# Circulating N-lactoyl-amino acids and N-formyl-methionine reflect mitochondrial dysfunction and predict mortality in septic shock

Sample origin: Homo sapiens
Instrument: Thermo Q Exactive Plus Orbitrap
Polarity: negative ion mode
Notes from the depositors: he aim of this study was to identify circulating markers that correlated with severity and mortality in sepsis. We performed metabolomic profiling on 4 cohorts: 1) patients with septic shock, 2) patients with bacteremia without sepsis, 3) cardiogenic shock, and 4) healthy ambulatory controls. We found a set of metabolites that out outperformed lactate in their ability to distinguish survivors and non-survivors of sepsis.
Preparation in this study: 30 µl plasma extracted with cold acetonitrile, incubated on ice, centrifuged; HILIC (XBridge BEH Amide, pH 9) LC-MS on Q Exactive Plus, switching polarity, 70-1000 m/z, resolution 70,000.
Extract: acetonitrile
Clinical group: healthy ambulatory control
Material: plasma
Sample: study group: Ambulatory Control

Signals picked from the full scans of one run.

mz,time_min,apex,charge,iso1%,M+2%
105.019,2.66,6.1e4,-,-,-
71.050,2.66,4.2e4,-,-,-
154.051,2.66,4.2e4,-,-,-
254.011,2.66,4.0e4,-,-,-
117.051,2.66,3.9e4,-,-,-
216.034,2.66,3.5e4,-,-,-
274.976,2.66,3.1e4,-,-,-
82.030,2.66,3.1e4,-,-,-
121.033,2.66,2.9e4,-,-,-
118.041,2.68,2.9e5,-,-,-
221.035,2.68,1.2e5,-,-,-
190.994,2.68,1.1e5,-,-,-
570.341,2.68,1.1e5,-,-,-
154.062,2.68,7.1e4,-,-,-
148.983,2.68,6.6e4,-,-,-
194.004,2.68,6.5e4,-,-,-
209.068,2.68,5.9e4,-,-,-
86.999,2.68,5.6e4,-,-,-
89.043,2.68,5.1e4,-,-,-
233.044,2.68,4.9e4,-,-,-
278.992,2.68,4.4e4,-,-,-
117.097,2.68,4.2e4,-,-,-
132.020,2.68,3.9e4,-,-,-
184.986,2.68,3.8e4,-,-,-
123.009,2.68,3.1e4,-,-,-
156.998,2.68,3.1e4,-,-,-
155.108,2.68,3.0e4,-,-,-
228.028,2.68,2.9e4,-,-,-
206.968,2.68,2.9e4,-,-,-
144.027,2.68,2.8e4,-,-,-
213.017,2.70,4.9e5,-,-,-
219.037,2.70,4.1e5,-,-,-
87.012,2.70,2.4e5,-,-,-
269.151,2.70,1.9e5,1,15,-
96.970,2.70,1.8e5,-,-,-
136.052,2.70,1.5e5,-,-,-
215.015,2.70,1.5e5,-,-,-
98.967,2.70,8.1e4,-,-,-
208.062,2.70,7.9e4,-,-,-
183.061,2.70,6.5e4,-,-,-
140.047,2.70,6.3e4,-,-,-
173.045,2.70,5.8e4,-,-,-
361.089,2.70,5.7e4,-,-,-
276.994,2.70,5.2e4,-,-,-
349.242,2.70,4.7e4,-,-,-
265.057,2.70,4.6e4,-,-,-
222.041,2.70,3.8e4,-,-,-
582.341,2.70,2.8e4,-,-,-
197.032,2.72,8.7e4,-,-,-
310.015,2.72,3.7e4,-,-,-
271.077,2.72,3.7e4,-,-,-
167.066,2.74,1.4e5,-,-,-
165.092,2.74,1.2e5,-,-,-
221.067,2.74,9.0e4,-,-,-
122.038,2.74,5.9e4,-,-,-
149.046,2.74,5.9e4,-,-,-
339.002,2.74,4.9e4,-,-,-
87.000,2.74,3.8e4,-,-,-
234.048,2.74,3.3e4,-,-,-
125.036,2.77,1.9e5,-,-,-
260.064,2.77,1.6e5,-,-,-
166.027,2.77,6.8e4,-,-,-
87.037,2.77,6.0e4,-,-,-
317.099,2.77,5.7e4,-,-,-
151.997,2.77,4.4e4,-,-,-
119.068,2.77,3.8e4,-,-,-
102.010,2.77,3.7e4,-,-,-
225.009,2.77,2.9e4,-,-,-
257.078,2.79,5.9e5,1,11,-
197.007,2.79,5.9e5,-,-,-
200.017,2.79,5.5e5,1,5,-
320.074,2.79,3.4e5,1,15,-
227.087,2.79,1.7e5,-,-,-
203.027,2.79,1.4e5,-,-,-
203.042,2.79,1.2e5,-,-,-
221.999,2.79,1.0e5,-,-,-
144.967,2.79,1.0e5,-,-,-
113.061,2.79,5.9e4,-,-,-
337.004,2.79,5.4e4,-,-,-
147.978,2.79,5.1e4,-,-,-
184.098,2.79,3.9e4,-,-,-
571.345,2.79,3.7e4,-,-,-
205.040,2.79,3.7e4,-,-,-
307.005,2.79,2.8e4,-,-,-
175.025,2.81,2.1e5,-,-,-
218.989,2.81,9.9e4,-,-,-
345.094,2.81,6.9e4,-,-,-
87.020,2.81,4.9e4,-,-,-
348.104,2.81,3.9e4,-,-,-
166.949,2.81,3.3e4,-,-,-
143.108,2.83,6.7e5,1,9,-
169.012,2.83,3.2e5,1,6,-
125.024,2.83,1.5e5,-,-,-
212.981,2.83,6.5e4,-,-,-
199.038,2.83,5.2e4,-,-,-
117.052,2.83,5.1e4,-,-,-
163.061,2.83,4.2e4,-,-,-
229.002,2.83,3.9e4,-,-,-
210.089,2.83,3.8e4,-,-,-
281.124,2.83,3.6e4,-,-,-
436.136,2.85,1.9e5,1,21,-
157.051,2.85,1.7e5,-,-,-
215.990,2.85,4.7e4,-,-,-
198.010,2.85,4.4e4,-,-,-
171.986,2.85,3.9e4,-,-,-
101.981,2.85,3.7e4,-,-,-
227.054,2.85,3.5e4,-,-,-
132.075,2.85,3.5e4,-,-,-
172.022,2.87,1.6e5,-,-,-
155.071,2.87,7.4e4,-,-,-
310.031,2.87,3.2e4,-,-,-
263.029,2.89,2.4e5,1,11,-
288.049,2.89,1.2e5,1,15,-
130.011,2.89,1.0e5,-,-,-
260.054,2.89,1.0e5,-,-,-
379.091,2.89,1.0e5,-,-,-
238.007,2.89,6.9e4,-,-,-
291.059,2.89,6.3e4,-,-,-
277.976,2.89,4.9e4,-,-,-
196.048,2.89,4.6e4,-,-,-
357.110,2.89,4.5e4,-,-,-
362.119,2.89,3.5e4,-,-,-
352.016,2.89,3.4e4,-,-,-
87.014,2.89,3.0e4,-,-,-
127.001,2.91,2.4e5,-,-,-
89.990,2.91,9.4e4,-,-,-
177.972,2.91,5.9e4,-,-,-
300.040,2.91,5.6e4,-,-,-
117.059,2.91,5.4e4,-,-,-
262.033,2.91,5.1e4,-,-,-
257.992,2.91,3.2e4,-,-,-
128.035,2.94,2.9e5,1,8,-
178.043,2.94,1.1e5,-,-,-
267.109,2.94,4.9e4,-,-,-
117.014,2.94,4.2e4,-,-,-
199.059,2.94,3.4e4,-,-,-
133.051,2.96,7.4e5,1,6,-
200.033,2.96,3.0e5,-,-,-
190.965,2.96,2.9e4,-,-,-
151.061,2.98,5.7e5,1,6,-
154.000,2.98,1.8e5,-,-,-
106.041,2.98,6.8e4,-,-,-
149.082,2.98,6.3e4,-,-,-
91.040,2.98,5.6e4,-,-,-
284.089,3.00,1.1e5,-,-,-
261.074,3.00,4.2e4,-,-,-
147.066,3.02,1.4e5,-,-,-
177.040,3.02,1.4e5,-,-,-
213.002,3.02,6.7e4,-,-,-
100.986,3.02,6.5e4,-,-,-
240.025,3.02,5.1e4,-,-,-
201.036,3.02,3.5e4,-,-,-
222.937,3.02,3.1e4,-,-,-
356.099,3.04,4.4e4,-,-,-
341.110,3.04,3.0e4,-,-,-
120.057,3.04,2.8e4,-,-,-
146.966,3.06,1.2e5,-,-,-
216.034,3.06,6.7e4,-,-,-
156.991,3.09,2.9e5,-,-,-
157.013,3.09,2.8e5,-,-,-
124.002,3.09,2.1e5,-,-,-
217.034,3.09,9.2e4,-,-,-
275.997,3.09,8.5e4,-,-,-
293.054,3.09,7.5e4,-,-,-
135.012,3.09,6.8e4,-,-,-
153.067,3.09,5.3e4,-,-,-
213.997,3.09,4.2e4,-,-,-
183.986,3.09,4.2e4,-,-,-
392.060,3.09,2.9e4,-,-,-
192.990,3.11,3.4e5,-,-,-
422.121,3.11,2.5e5,1,21,-
236.010,3.11,2.5e5,-,-,-
221.067,3.11,1.2e5,-,-,-
143.071,3.11,1.0e5,-,-,-
194.987,3.11,9.7e4,-,-,-
245.130,3.11,6.3e4,-,-,-
104.026,3.11,4.3e4,-,-,-
405.029,3.11,3.0e4,-,-,-
111.020,3.13,4.6e5,-,-,-
306.058,3.13,4.6e5,-,-,-
435.089,3.13,3.2e5,-,-,-
91.030,3.13,2.4e5,-,-,-
119.947,3.13,1.9e5,-,-,-
121.944,3.13,6.2e4,-,-,-
174.978,3.13,5.6e4,-,-,-
239.009,3.13,5.0e4,-,-,-
186.978,3.13,4.8e4,-,-,-
102.010,3.13,3.3e4,-,-,-
136.892,3.15,4.5e5,-,-,-
383.047,3.15,1.2e5,-,-,-
425.121,3.15,7.5e4,-,-,-
324.986,3.15,5.9e4,-,-,-
195.087,3.15,4.4e4,-,-,-
186.056,3.17,7.3e5,1,11,-
290.919,3.17,5.6e5,-,-,-
252.946,3.17,3.5e5,-,-,-
142.066,3.17,3.5e5,-,-,-
465.099,3.17,1.8e5,-,-,-
303.083,3.17,1.6e5,-,-,-
201.027,3.17,1.3e5,-,-,-
